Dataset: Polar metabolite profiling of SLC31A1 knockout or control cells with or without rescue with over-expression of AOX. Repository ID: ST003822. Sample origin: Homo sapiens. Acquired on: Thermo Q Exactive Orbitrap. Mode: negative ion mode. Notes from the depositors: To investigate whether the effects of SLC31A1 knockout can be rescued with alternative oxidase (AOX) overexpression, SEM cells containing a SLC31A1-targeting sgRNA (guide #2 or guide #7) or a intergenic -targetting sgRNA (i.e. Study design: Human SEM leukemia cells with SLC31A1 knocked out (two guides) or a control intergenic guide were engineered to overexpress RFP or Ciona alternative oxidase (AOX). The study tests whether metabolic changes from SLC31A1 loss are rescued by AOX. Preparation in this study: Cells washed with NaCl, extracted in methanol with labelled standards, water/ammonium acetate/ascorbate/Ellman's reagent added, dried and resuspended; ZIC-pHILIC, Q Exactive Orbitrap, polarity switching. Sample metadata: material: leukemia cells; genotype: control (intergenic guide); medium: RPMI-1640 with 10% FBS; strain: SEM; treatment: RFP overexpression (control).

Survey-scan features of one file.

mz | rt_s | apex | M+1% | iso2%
138.002 | 437 | 3.4e6 | - | -
276.988 | 437 | 2.9e6 | - | -
305.033 | 437 | 2.5e6 | 11 | -
128.035 | 437 | 2.2e6 | - | -
275.980 | 437 | 2.0e6 | - | -
350.976 | 437 | 1.9e6 | 9 | 10
273.976 | 437 | 1.8e6 | - | -
274.000 | 437 | 1.8e6 | 15 | -
122.991 | 437 | 1.7e6 | - | -
190.094 | 437 | 1.7e6 | - | -
303.975 | 437 | 1.7e6 | - | -
219.032 | 441 | 2.8e6 | 8 | -
105.019 | 443 | 2.8e7 | - | -
94.981 | 446 | 3.7e6 | - | -
147.030 | 451 | 2.7e6 | - | -
323.063 | 453 | 3.6e6 | 12 | -
94.981 | 457 | 3.9e6 | - | -
89.024 | 458 | 2.9e6 | - | -
277.038 | 458 | 1.9e6 | - | -
130.015 | 463 | 5.3e6 | 5 | -
363.038 | 463 | 2.1e6 | - | -
89.024 | 463 | 2.1e6 | - | -
103.004 | 464 | 1.4e7 | - | -
190.036 | 464 | 5.5e6 | 7 | -
145.014 | 464 | 1.7e6 | - | -
88.004 | 466 | 2.5e6 | - | -
142.999 | 467 | 2.9e6 | - | -
335.043 | 470 | 3.5e7 | 11 | -
173.009 | 470 | 8.8e6 | 7 | -
334.047 | 470 | 8.4e6 | - | -
226.997 | 470 | 4.6e6 | 8 | 37
367.070 | 470 | 2.6e6 | 12 | -
105.019 | 472 | 4.9e6 | - | -
355.053 | 472 | 2.4e6 | 16 | -
103.004 | 473 | 7.6e7 | - | -
136.033 | 473 | 2.0e6 | - | -
195.051 | 475 | 1.2e7 | 9 | -
327.058 | 475 | 1.2e7 | 12 | 3
129.019 | 475 | 4.2e6 | - | -
163.025 | 476 | 3.2e8 | 6 | 1
307.048 | 476 | 2.7e7 | 10 | 2
306.052 | 476 | 7.3e6 | - | -
337.059 | 476 | 6.0e6 | 13 | -
349.040 | 476 | 1.8e6 | - | -
329.073 | 476 | 1.8e6 | 16 | -
339.075 | 476 | 1.7e6 | 13 | 7
103.004 | 478 | 8.8e7 | 3 | 1
135.024 | 478 | 3.4e6 | - | -
165.041 | 479 | 9.3e7 | 6 | 1
278.057 | 479 | 7.3e6 | - | -
309.064 | 479 | 5.7e6 | 12 | -
89.024 | 479 | 3.5e6 | - | -
271.067 | 479 | 2.1e6 | - | -
320.999 | 479 | 1.9e6 | 7 | 11
135.030 | 481 | 6.7e8 | 5 | 1
279.053 | 481 | 2.9e7 | 8 | -
75.009 | 481 | 7.1e6 | - | -
299.062 | 481 | 2.4e6 | 11 | -
177.041 | 481 | 2.0e6 | 11 | -
245.043 | 482 | 2.7e6 | 7 | -
87.009 | 482 | 3.5e6 | - | -
309.047 | 484 | 1.5e7 | 12 | 2
281.052 | 484 | 1.2e7 | 8 | -
129.019 | 485 | 1.1e7 | - | -
145.008 | 485 | 4.6e6 | - | -
208.986 | 485 | 2.7e6 | - | -
144.007 | 485 | 2.0e6 | - | -
96.970 | 487 | 6.9e6 | - | -
99.009 | 487 | 2.7e6 | - | -
145.014 | 488 | 1.0e9 | 6 | 1
115.004 | 488 | 2.4e7 | 5 | -
291.036 | 488 | 1.4e7 | 11 | -
180.991 | 488 | 1.1e7 | - | -
142.999 | 488 | 6.5e6 | 6 | 16
136.034 | 488 | 6.2e6 | - | -
337.042 | 488 | 6.0e6 | - | -
71.014 | 488 | 5.0e6 | - | -
182.988 | 488 | 4.0e6 | - | -
179.056 | 488 | 2.2e6 | - | -
191.020 | 490 | 1.8e7 | 7 | -
129.019 | 490 | 1.4e7 | 6 | -
145.019 | 490 | 6.0e6 | - | -
145.060 | 490 | 3.2e6 | - | -
75.009 | 490 | 2.5e6 | - | -
145.006 | 490 | 2.5e6 | - | -
363.038 | 490 | 2.3e6 | 16 | -
96.970 | 491 | 7.7e6 | - | -
98.967 | 491 | 3.2e6 | - | -
99.009 | 491 | 3.0e6 | - | -
147.019 | 496 | 5.2e6 | - | -
129.020 | 497 | 7.2e6 | - | -
231.051 | 499 | 4.1e6 | 8 | -
75.009 | 499 | 2.3e6 | - | -
99.009 | 500 | 2.1e6 | 6 | -
161.009 | 502 | 1.8e6 | - | -
89.024 | 503 | 2.0e6 | - | -
391.089 | 504 | 1.9e6 | 24 | -
166.044 | 506 | 8.4e6 | - | -
339.075 | 509 | 1.7e7 | 12 | 2
309.064 | 509 | 9.1e6 | 9 | 42
